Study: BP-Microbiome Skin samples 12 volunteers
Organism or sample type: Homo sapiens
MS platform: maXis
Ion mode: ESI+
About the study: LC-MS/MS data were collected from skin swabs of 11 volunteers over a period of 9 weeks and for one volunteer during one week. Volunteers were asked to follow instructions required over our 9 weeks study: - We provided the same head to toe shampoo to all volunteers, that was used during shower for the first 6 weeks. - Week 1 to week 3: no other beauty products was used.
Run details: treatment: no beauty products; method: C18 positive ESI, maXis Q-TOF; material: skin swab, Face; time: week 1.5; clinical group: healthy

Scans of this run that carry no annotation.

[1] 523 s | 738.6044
[145.119:999]  [203.135:729]  [737.078:719]  [430.930:687]  [337.088:677]  [133.108:666]  [97.065:656]  [140.076:656]  [736.524:656]  [394.206:645]  [734.610:645]  [144.066:635]  [257.173:624]  [209.151:604]  [551.333:604]  [670.529:593]  [298.860:583]  [490.412:583]

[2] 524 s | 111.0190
[100.007:999]  [109.020:838]

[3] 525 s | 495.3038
[495.304:999]  [455.391:244]  [85.068:240]  [221.140:236]  [89.060:232]  [493.380:225]  [164.928:221]  [217.187:213]  [342.746:197]  [91.054:194]  [284.812:190]  [429.819:182]  [245.070:178]  [378.753:178]  [448.890:178]  [125.130:174]  [479.397:174]  [297.215:170]

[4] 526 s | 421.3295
[401.242:999]  [141.086:717]  [155.174:706]  [190.898:608]  [80.948:554]  [218.925:532]  [416.792:521]  [195.118:510]  [405.314:500]  [419.072:478]  [380.278:467]  [137.129:445]  [377.921:445]  [315.837:424]  [375.332:413]  [302.253:380]  [284.800:369]  [346.792:369]

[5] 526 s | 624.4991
[325.309:999]  [284.260:752]  [414.745:682]  [352.800:633]  [330.036:623]  [621.468:623]  [286.847:613]  [336.219:613]  [579.095:613]  [327.326:594]  [478.035:594]  [230.148:583]  [255.227:574]  [179.106:554]  [295.094:544]  [624.498:534]  [226.948:524]  [162.099:514]

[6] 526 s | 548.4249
[173.155:999]  [184.888:524]  [116.115:393]  [101.095:377]  [269.720:377]  [99.120:355]  [416.305:339]  [481.410:339]  [231.193:333]  [432.837:333]  [546.398:328]  [357.273:317]  [327.754:311]  [243.172:306]  [272.197:306]  [117.089:300]  [540.407:300]  [302.824:295]

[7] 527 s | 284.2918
[284.293:999]  [275.052:253]  [161.008:244]  [238.880:236]  [98.094:231]  [168.037:227]  [233.901:179]  [158.964:175]  [237.993:135]  [244.844:126]  [261.891:118]  [216.927:65]  [266.294:57]

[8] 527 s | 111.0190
[97.009:999]  [109.020:923]  [99.951:863]  [109.043:318]

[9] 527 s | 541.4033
[541.402:999]  [429.321:721]  [534.596:711]  [347.270:690]  [102.063:659]  [225.200:649]  [344.767:628]  [307.914:577]  [349.861:556]  [424.720:536]  [283.896:515]  [503.423:515]  [226.873:505]  [325.277:505]  [328.310:474]  [174.179:463]  [466.798:463]  [494.709:422]

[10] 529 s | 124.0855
[124.088:999]  [107.062:88]

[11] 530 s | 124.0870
[124.087:999]  [123.105:233]  [123.087:166]  [124.040:163]  [123.964:126]

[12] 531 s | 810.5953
[255.231:999]  [378.348:900]  [807.541:882]  [256.256:639]  [313.268:567]  [265.141:558]  [281.247:549]  [808.659:549]  [144.071:531]  [740.482:522]  [709.544:513]  [502.398:495]  [181.129:486]  [184.894:486]  [282.264:477]  [408.941:468]  [721.584:459]  [284.262:450]

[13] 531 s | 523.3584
[523.358:999]  [348.331:133]  [391.055:133]  [483.430:121]  [453.714:119]  [188.900:118]  [226.950:114]  [252.875:110]  [285.284:106]  [521.495:104]  [300.153:102]  [381.352:100]  [457.350:100]  [242.838:99]  [244.847:99]  [284.818:99]  [521.314:99]  [469.457:97]

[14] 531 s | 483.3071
[483.309:999]  [120.985:680]  [113.131:626]  [481.560:626]  [310.827:593]  [335.190:582]  [184.886:549]  [216.930:549]  [464.688:549]  [287.181:527]  [382.761:483]  [415.127:483]  [481.366:483]  [393.926:472]  [437.778:472]  [270.842:428]  [90.065:417]  [300.794:417]

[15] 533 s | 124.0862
[124.087:999]  [105.942:43]

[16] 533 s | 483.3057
[483.309:999]  [133.088:151]  [126.033:135]  [300.798:133]  [184.889:120]  [463.793:116]  [183.217:114]  [467.400:114]  [360.034:103]  [279.143:98]  [179.136:96]  [347.019:96]  [413.262:94]  [256.820:87]  [257.126:87]  [424.709:87]  [219.114:83]  [240.191:72]

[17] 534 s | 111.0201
[106.019:999]  [101.006:926]  [109.019:911]  [100.011:896]  [101.963:206]

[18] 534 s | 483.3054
[483.308:999]  [341.842:220]  [292.070:174]  [305.317:171]  [182.088:164]  [264.244:158]  [296.260:158]  [95.077:155]  [89.056:152]  [284.821:152]  [452.410:152]  [302.811:149]  [475.051:149]  [233.032:146]  [395.323:136]  [297.239:133]  [382.749:133]  [167.178:130]

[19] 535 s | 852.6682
[852.665:999]  [283.267:748]  [269.246:631]  [227.193:576]  [281.206:545]  [256.238:484]  [132.067:435]  [241.177:429]  [255.236:423]  [175.096:392]  [483.057:380]  [241.208:374]  [444.710:355]  [688.499:355]  [90.067:349]  [307.203:331]  [354.158:331]  [270.221:325]

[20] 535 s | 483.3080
[483.306:999]  [101.060:512]  [123.120:506]  [314.268:449]  [346.804:430]  [481.307:405]  [318.259:398]  [89.056:386]  [321.373:379]  [187.945:341]  [398.798:329]  [229.149:322]  [481.351:316]  [318.862:310]  [300.805:285]  [465.370:278]  [158.974:272]  [480.547:272]

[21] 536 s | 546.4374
[313.272:999]  [309.280:489]  [512.387:385]  [543.389:359]  [95.087:354]  [527.423:333]  [408.728:317]  [184.881:312]  [259.167:302]  [375.804:297]  [482.354:297]  [151.825:281]  [544.387:281]  [544.882:281]  [97.065:270]  [127.073:270]  [312.301:270]  [125.088:260]

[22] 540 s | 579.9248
[577.419:999]  [115.112:820]  [184.894:535]  [214.160:514]  [107.086:507]  [349.247:464]  [276.766:442]  [469.835:435]  [233.162:428]  [572.389:428]  [134.112:421]  [269.717:421]  [531.671:421]  [118.087:414]  [173.151:414]  [120.083:400]  [568.918:400]  [283.229:385]

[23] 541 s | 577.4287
[115.110:999]  [301.252:975]  [114.089:807]  [272.201:746]  [301.711:746]  [101.097:734]  [164.927:722]  [296.153:710]  [166.915:698]  [269.211:698]  [560.498:698]  [233.217:674]  [272.708:662]  [350.251:626]  [486.374:626]  [316.042:602]  [563.341:590]  [310.280:566]

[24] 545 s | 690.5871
[688.521:999]  [254.224:747]  [253.210:686]  [687.205:608]  [434.295:599]  [361.713:591]  [269.205:565]  [219.206:547]  [133.105:538]  [670.455:530]  [93.072:521]  [121.096:521]  [111.074:512]  [115.112:512]  [169.121:512]  [104.079:495]  [453.900:495]  [271.146:487]

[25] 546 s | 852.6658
[255.231:999]  [283.257:598]  [852.666:489]  [227.196:479]  [281.256:373]  [850.645:283]  [284.266:278]  [164.918:247]  [849.644:247]  [807.996:227]  [228.209:221]  [227.168:196]  [256.232:190]  [216.898:185]  [184.894:170]  [529.959:167]  [182.894:162]  [850.667:162]

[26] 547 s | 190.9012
[151.861:999]  [154.959:807]

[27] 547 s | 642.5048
[642.507:999]  [95.089:481]  [406.817:435]  [470.409:424]  [258.166:388]  [383.733:357]  [172.980:352]  [505.356:347]  [283.264:342]  [279.192:336]  [639.450:336]  [244.837:321]  [119.088:310]  [241.168:310]  [172.139:305]  [615.004:305]  [263.189:290]  [573.453:290]

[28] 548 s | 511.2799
[142.938:999]  [511.281:399]  [160.953:358]  [285.882:172]  [370.358:172]  [144.933:157]  [207.094:153]  [209.928:142]  [144.950:140]  [295.080:129]  [111.123:126]  [503.850:126]  [122.930:124]  [143.939:124]  [496.381:124]  [187.131:113]  [241.196:113]  [184.891:111]

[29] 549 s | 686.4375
[686.439:999]  [141.160:207]  [588.597:207]  [683.557:199]  [290.217:196]  [265.849:190]  [385.730:184]  [99.081:176]  [246.158:176]  [270.247:176]  [85.063:164]  [641.451:164]  [684.472:164]  [440.306:156]  [89.064:153]  [178.142:153]  [320.653:150]  [682.804:150]

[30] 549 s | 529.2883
[142.939:999]  [512.303:277]  [511.281:273]  [283.266:258]  [226.947:246]  [144.935:230]  [155.112:219]  [190.905:219]  [352.812:207]  [495.470:207]  [460.761:203]  [519.390:203]  [209.180:195]  [103.072:187]  [497.414:187]  [207.135:183]  [397.750:183]  [342.199:180]

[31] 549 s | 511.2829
[142.938:999]  [511.280:471]  [509.588:392]  [144.933:313]  [312.301:180]  [133.102:169]  [158.966:169]  [306.959:163]  [354.824:163]  [383.317:163]  [144.955:158]  [225.191:158]  [341.207:158]  [94.078:155]  [279.887:147]  [93.066:144]  [127.089:142]  [176.111:142]

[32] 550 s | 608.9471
[173.150:999]  [272.185:719]  [115.112:678]  [214.162:657]  [601.452:630]  [301.716:581]  [233.167:561]  [580.074:547]  [545.360:527]  [260.874:520]  [606.449:500]  [369.348:493]  [327.763:479]  [174.159:472]  [256.954:459]  [185.128:445]  [116.115:438]  [162.145:438]

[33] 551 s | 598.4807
[598.486:999]  [350.269:333]  [127.154:300]  [217.194:263]  [595.459:252]  [364.294:238]  [469.294:230]  [491.268:230]  [95.086:227]  [121.101:223]  [105.072:212]  [219.215:212]  [561.467:209]  [173.152:205]  [130.080:201]  [249.957:201]  [312.273:201]  [346.805:201]

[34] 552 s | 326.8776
[158.968:999]  [90.975:801]  [279.921:680]  [232.908:517]  [233.910:508]  [325.177:474]  [262.887:448]  [238.871:431]  [261.898:422]  [263.893:379]  [258.879:344]  [325.231:258]

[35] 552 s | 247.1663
[124.086:999]  [138.130:571]  [188.988:535]  [80.950:526]  [175.094:508]  [148.093:482]  [247.170:303]  [229.116:285]

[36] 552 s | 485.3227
[485.321:999]  [275.125:130]  [418.793:124]  [481.337:113]  [362.739:97]  [184.892:95]  [284.803:95]  [342.769:90]  [444.798:90]  [305.168:88]  [483.356:88]  [441.304:86]  [379.799:84]  [483.175:84]  [300.287:82]  [483.450:82]  [422.797:80]  [483.306:80]

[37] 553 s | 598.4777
[598.476:999]  [227.917:719]  [350.255:613]  [581.463:500]  [249.218:480]  [314.278:440]  [336.979:440]  [81.068:426]  [164.924:426]  [123.113:420]  [137.136:413]  [463.506:413]  [242.176:400]  [537.902:400]  [312.835:393]  [175.094:366]  [335.273:366]  [530.399:366]

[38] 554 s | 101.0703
[101.069:999]  [82.993:455]

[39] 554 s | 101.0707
[101.073:999]  [101.119:509]

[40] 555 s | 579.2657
[164.917:999]  [327.244:334]  [509.785:321]  [528.637:321]  [199.164:294]  [579.262:290]  [111.129:285]  [379.264:268]  [182.926:259]  [352.812:245]  [295.094:241]  [576.624:241]  [166.909:236]  [185.893:236]  [299.261:236]  [283.269:232]  [416.720:232]  [501.261:232]

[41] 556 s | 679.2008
[255.232:999]  [269.239:518]  [264.848:494]  [301.205:494]  [145.098:470]  [511.278:410]  [216.910:392]  [117.057:387]  [205.054:375]  [369.357:369]  [384.766:363]  [160.952:357]  [234.087:357]  [346.789:357]  [370.294:357]  [254.223:351]  [227.206:345]  [409.146:345]

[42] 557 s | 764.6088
[255.230:999]  [227.204:791]  [283.264:530]  [761.573:496]  [101.061:490]  [226.958:456]  [241.215:442]  [324.839:436]  [399.274:429]  [467.297:429]  [447.729:422]  [630.837:422]  [265.717:416]  [270.254:416]  [286.108:416]  [315.714:409]  [255.252:396]  [273.255:396]

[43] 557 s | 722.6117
[722.613:999]  [255.232:788]  [256.234:291]  [227.201:286]  [218.917:258]  [161.124:228]  [317.880:214]  [720.588:208]  [269.241:200]  [255.266:189]  [279.220:189]  [114.138:178]  [221.108:175]  [281.687:172]  [253.218:169]  [276.182:169]  [548.401:169]  [270.264:166]

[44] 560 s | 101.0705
[101.072:999]  [100.686:221]

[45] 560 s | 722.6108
[720.560:999]  [241.215:883]  [255.231:793]  [256.242:695]  [281.256:695]  [589.405:669]  [698.158:633]  [284.278:624]  [525.890:615]  [255.264:606]  [269.702:588]  [719.012:571]  [227.194:526]  [403.800:490]  [233.184:482]  [279.239:482]  [216.921:472]  [226.946:472]

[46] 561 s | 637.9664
[117.090:999]  [173.155:928]  [115.112:850]  [175.133:591]  [627.003:453]  [635.571:446]  [115.073:330]  [101.096:327]  [231.196:305]  [244.179:301]  [627.460:290]  [272.195:279]  [284.264:279]  [121.064:256]  [185.132:256]  [312.237:249]  [269.719:245]  [311.214:241]

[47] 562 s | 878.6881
[281.253:999]  [878.694:705]  [227.198:639]  [309.282:577]  [253.215:546]  [283.265:418]  [284.268:318]  [340.268:310]  [353.302:310]  [228.201:263]  [256.237:263]  [171.116:248]  [257.949:248]  [639.922:240]  [115.068:236]  [844.750:236]  [87.047:228]  [549.654:228]

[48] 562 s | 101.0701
[101.066:999]  [98.907:575]

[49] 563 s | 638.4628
[115.111:999]  [173.153:602]  [116.117:599]  [638.466:587]  [301.225:453]  [241.194:423]  [629.945:378]  [272.201:355]  [635.478:352]  [627.461:340]  [328.764:307]  [269.716:296]  [214.158:288]  [243.176:284]  [115.076:281]  [489.329:281]  [212.181:273]  [142.943:266]

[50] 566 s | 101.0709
[101.071:999]  [92.622:37]

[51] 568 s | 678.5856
[255.231:999]  [256.235:421]  [678.590:285]  [227.200:271]  [281.240:174]  [283.263:168]  [269.254:164]  [661.552:142]  [675.807:140]  [133.083:131]  [174.117:129]  [290.829:129]  [675.466:125]  [255.271:123]  [195.121:121]  [439.203:121]  [483.745:121]  [284.818:119]

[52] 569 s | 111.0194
[111.089:999]  [110.015:816]  [111.062:597]  [110.073:524]

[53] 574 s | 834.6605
[255.231:999]  [834.662:935]  [281.245:403]  [283.261:296]  [253.213:224]  [282.242:205]  [284.270:154]  [256.233:149]  [255.267:122]  [409.286:103]  [269.248:96]  [270.248:94]  [133.078:93]  [219.215:87]  [790.011:86]  [832.312:86]  [298.749:79]  [95.086:78]

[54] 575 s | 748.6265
[281.244:999]  [748.616:881]  [282.249:436]  [137.126:294]  [109.099:223]  [285.280:213]  [155.102:198]  [253.220:198]  [92.924:195]  [133.080:192]  [267.232:192]  [223.879:189]  [279.198:189]  [268.253:186]  [238.176:182]  [607.424:182]  [111.135:179]  [123.114:179]

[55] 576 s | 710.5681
[367.357:999]  [710.571:646]  [203.145:624]  [255.233:624]  [269.247:601]  [283.260:548]  [708.552:526]  [216.923:503]  [133.083:488]  [341.823:488]  [708.540:488]  [140.073:481]  [131.070:451]  [284.269:451]  [707.511:451]  [285.266:443]  [270.256:413]  [510.794:413]

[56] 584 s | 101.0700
[101.073:999]

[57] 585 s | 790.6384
[255.230:999]  [790.638:859]  [283.264:600]  [256.235:449]  [281.246:354]  [253.215:347]  [254.217:217]  [227.205:212]  [228.201:160]  [107.971:147]  [171.137:137]  [269.239:135]  [99.115:131]  [213.188:126]  [112.992:122]  [283.341:122]  [550.396:119]  [282.253:117]

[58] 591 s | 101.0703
[101.070:999]  [100.507:265]  [101.522:151]

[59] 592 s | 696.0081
[158.963:999]  [696.003:902]  [115.114:892]  [173.154:853]  [313.278:795]  [123.007:727]  [90.974:708]  [694.031:688]  [272.191:679]  [290.723:669]  [218.927:650]  [356.783:630]  [528.656:621]  [214.166:611]  [256.227:562]  [360.792:553]  [624.755:543]  [197.128:524]

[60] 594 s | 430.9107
[226.948:999]  [158.962:816]  [362.918:564]  [77.948:517]  [90.976:469]  [226.981:380]  [185.895:374]  [295.087:360]  [294.938:340]  [311.155:313]  [76.892:299]  [228.950:299]  [184.897:292]  [298.862:245]  [386.858:245]  [194.920:224]  [259.236:224]  [347.088:224]
